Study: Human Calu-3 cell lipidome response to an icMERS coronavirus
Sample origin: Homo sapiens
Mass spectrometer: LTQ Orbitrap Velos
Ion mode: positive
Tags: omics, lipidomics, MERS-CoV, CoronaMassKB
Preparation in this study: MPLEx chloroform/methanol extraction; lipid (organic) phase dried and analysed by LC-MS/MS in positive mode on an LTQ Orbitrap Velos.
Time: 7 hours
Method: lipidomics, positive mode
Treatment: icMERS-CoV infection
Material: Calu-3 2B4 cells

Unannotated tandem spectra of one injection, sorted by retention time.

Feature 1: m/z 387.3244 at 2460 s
369.314 : 13, 243.175 : 7, 219.156 : 10, 201.047 : 100, 173.018 : 13

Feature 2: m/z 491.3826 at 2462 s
483.155 : 8, 482.125 : 5, 474.421 : 22, 473.532 : 100, 463.383 : 7, 455.427 : 7, 449.688 : 13, 445.406 : 12, 435.413 : 14, 433.338 : 21, 431.432 : 31, 407.152 : 5, 375.393 : 5, 259.196 : 5

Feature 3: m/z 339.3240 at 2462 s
339.323 : 100, 285.279 : 62, 267.268 : 54, 249.258 : 15, 247.241 : 6, 151.148 : 10, 137.132 : 21, 135.117 : 8, 125.133 : 8, 123.117 : 42, 111.117 : 32, 109.101 : 69, 97.101 : 48, 95.085 : 80

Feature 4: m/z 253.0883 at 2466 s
236.226 : 15, 235.103 : 100, 225.198 : 11, 217.117 : 21, 210.981 : 79, 196.225 : 16, 195.020 : 78, 192.998 : 65, 177.173 : 9, 175.168 : 7, 168.968 : 12, 138.094 : 8, 137.184 : 7, 123.117 : 8

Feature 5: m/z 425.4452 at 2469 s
408.342 : 34, 407.371 : 100, 389.292 : 9, 383.274 : 8, 369.413 : 15, 367.140 : 15, 366.302 : 13, 365.196 : 16, 359.366 : 8, 351.233 : 12, 326.347 : 61, 271.246 : 8, 195.104 : 8, 100.041 : 13

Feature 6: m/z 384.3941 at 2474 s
366.372 : 100, 323.331 : 24, 310.310 : 50, 103.075 : 19

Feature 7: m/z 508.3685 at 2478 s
491.441 : 6, 490.575 : 15, 453.038 : 5, 314.324 : 100

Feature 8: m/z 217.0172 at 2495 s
200.257 : 5, 199.099 : 76, 176.087 : 34, 175.129 : 11, 173.060 : 46, 161.206 : 5, 159.068 : 9, 158.154 : 12, 157.068 : 100, 154.986 : 57, 139.073 : 5, 115.100 : 8, 111.107 : 9

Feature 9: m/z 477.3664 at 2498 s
460.278 : 49, 459.421 : 100, 458.475 : 13, 442.341 : 6, 441.522 : 10, 435.513 : 7, 431.498 : 7, 421.349 : 5, 419.384 : 13, 418.724 : 10, 417.305 : 8, 392.029 : 5, 363.276 : 6, 163.093 : 4

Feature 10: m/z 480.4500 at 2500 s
464.351 : 7, 463.410 : 60, 462.495 : 100, 461.765 : 12, 445.538 : 11, 444.442 : 7, 438.811 : 5, 434.489 : 6, 424.397 : 11, 422.344 : 13, 421.241 : 12, 420.277 : 21, 399.256 : 6, 395.048 : 10

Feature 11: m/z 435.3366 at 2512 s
418.450 : 28, 417.437 : 100, 377.440 : 37, 322.970 : 20, 295.279 : 21, 291.200 : 25, 277.220 : 23, 276.247 : 24, 171.136 : 21, 142.082 : 24, 141.148 : 26, 128.069 : 22, 127.139 : 29, 85.064 : 20

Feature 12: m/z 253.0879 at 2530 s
236.274 : 23, 235.212 : 100, 225.182 : 7, 211.074 : 63, 207.229 : 10, 197.233 : 8, 196.076 : 11, 195.034 : 75, 193.937 : 7, 192.998 : 60, 168.960 : 11, 151.108 : 8, 123.135 : 5, 59.064 : 30

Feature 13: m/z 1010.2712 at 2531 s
993.356 : 5, 654.268 : 38, 636.329 : 100, 635.698 : 7, 340.016 : 13

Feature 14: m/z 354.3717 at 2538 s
337.354 : 32, 336.326 : 28, 322.334 : 92, 321.348 : 5, 309.341 : 9, 298.316 : 6, 296.215 : 5, 295.369 : 8, 285.311 : 10, 284.295 : 13, 266.893 : 11, 242.240 : 6, 175.070 : 44, 102.990 : 100

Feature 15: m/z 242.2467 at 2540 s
227.212 : 9, 225.151 : 64, 224.190 : 100, 215.249 : 9, 206.167 : 11, 200.066 : 30, 196.211 : 8, 182.075 : 30, 165.100 : 10, 159.061 : 8, 154.142 : 9, 149.173 : 11, 139.050 : 11, 109.995 : 11

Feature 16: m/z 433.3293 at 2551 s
415.253 : 5, 307.124 : 34, 293.131 : 32, 289.126 : 100, 275.027 : 99, 148.913 : 11, 141.017 : 96, 126.991 : 87, 99.025 : 26, 85.031 : 53

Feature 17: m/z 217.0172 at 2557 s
200.201 : 7, 199.229 : 53, 176.004 : 23, 175.183 : 7, 173.094 : 60, 158.057 : 10, 157.086 : 100, 155.074 : 32, 135.088 : 4, 129.024 : 6, 115.071 : 10, 114.149 : 5, 111.119 : 5

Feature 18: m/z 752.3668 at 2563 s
581.498 : 10, 473.372 : 19, 457.374 : 9, 194.115 : 8, 184.073 : 100

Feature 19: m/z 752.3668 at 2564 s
735.646 : 33, 734.758 : 48, 734.075 : 35, 725.012 : 17, 710.396 : 16, 694.583 : 54, 693.752 : 24, 670.180 : 15, 614.647 : 15, 611.555 : 54, 473.478 : 73, 444.163 : 20, 297.346 : 15, 183.953 : 100

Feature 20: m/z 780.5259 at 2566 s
763.566 : 63, 762.600 : 100, 750.093 : 18, 745.652 : 31, 723.520 : 33, 721.719 : 82, 720.657 : 28, 695.399 : 44, 639.575 : 35, 621.530 : 29, 540.461 : 20, 457.403 : 38, 364.278 : 21, 184.038 : 23

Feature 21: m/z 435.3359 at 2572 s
418.426 : 40, 417.420 : 100, 377.381 : 66, 322.973 : 27, 291.210 : 69, 290.204 : 56, 277.188 : 33, 276.178 : 45, 171.122 : 45, 142.048 : 36, 141.011 : 35, 128.065 : 35, 127.019 : 45, 85.003 : 27

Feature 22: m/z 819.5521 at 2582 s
801.607 : 70, 759.395 : 14, 734.563 : 10, 634.624 : 100, 577.487 : 13, 509.384 : 12, 507.248 : 73, 506.355 : 10, 483.281 : 12, 481.250 : 62, 459.343 : 37, 433.293 : 28, 431.427 : 10, 409.389 : 10

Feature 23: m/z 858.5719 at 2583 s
841.536 : 42, 840.661 : 61, 800.602 : 18, 799.635 : 30, 798.623 : 17, 771.728 : 74, 705.651 : 12, 675.911 : 11, 673.727 : 100, 659.865 : 13, 521.309 : 22, 516.667 : 12, 503.253 : 47, 377.829 : 11

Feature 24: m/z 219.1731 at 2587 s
203.233 : 12, 202.168 : 40, 201.228 : 100, 178.058 : 29, 177.117 : 33, 173.203 : 19, 159.059 : 42, 149.193 : 28, 145.184 : 26, 137.148 : 36, 135.112 : 23, 121.046 : 32, 111.057 : 14, 97.110 : 13

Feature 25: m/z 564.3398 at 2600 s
346.176 : 22, 260.164 : 28, 219.174 : 100

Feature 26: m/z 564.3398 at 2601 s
547.469 : 12, 546.617 : 6, 346.172 : 100, 260.136 : 12, 219.129 : 10

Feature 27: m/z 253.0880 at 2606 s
236.132 : 13, 235.089 : 100, 217.162 : 15, 210.974 : 63, 210.090 : 6, 207.090 : 6, 197.135 : 6, 196.064 : 14, 194.955 : 77, 193.017 : 45, 169.050 : 10, 155.015 : 7, 138.071 : 11, 59.028 : 35

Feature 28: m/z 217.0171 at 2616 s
200.109 : 7, 199.099 : 58, 175.969 : 19, 175.139 : 7, 173.073 : 49, 157.965 : 8, 157.056 : 100, 155.060 : 43, 110.933 : 4

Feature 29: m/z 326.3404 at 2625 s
309.284 : 65, 308.329 : 97, 290.243 : 12, 281.235 : 9, 280.250 : 8, 269.055 : 12, 267.170 : 28, 266.190 : 43, 254.240 : 10, 253.293 : 9, 251.046 : 100, 239.180 : 9, 175.002 : 10, 123.129 : 10

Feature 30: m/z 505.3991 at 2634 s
487.460 : 70, 487.218 : 76, 432.734 : 47, 407.253 : 52, 386.279 : 51, 385.271 : 100, 313.852 : 52, 233.260 : 52, 195.003 : 60, 137.133 : 56, 113.072 : 38, 95.085 : 53
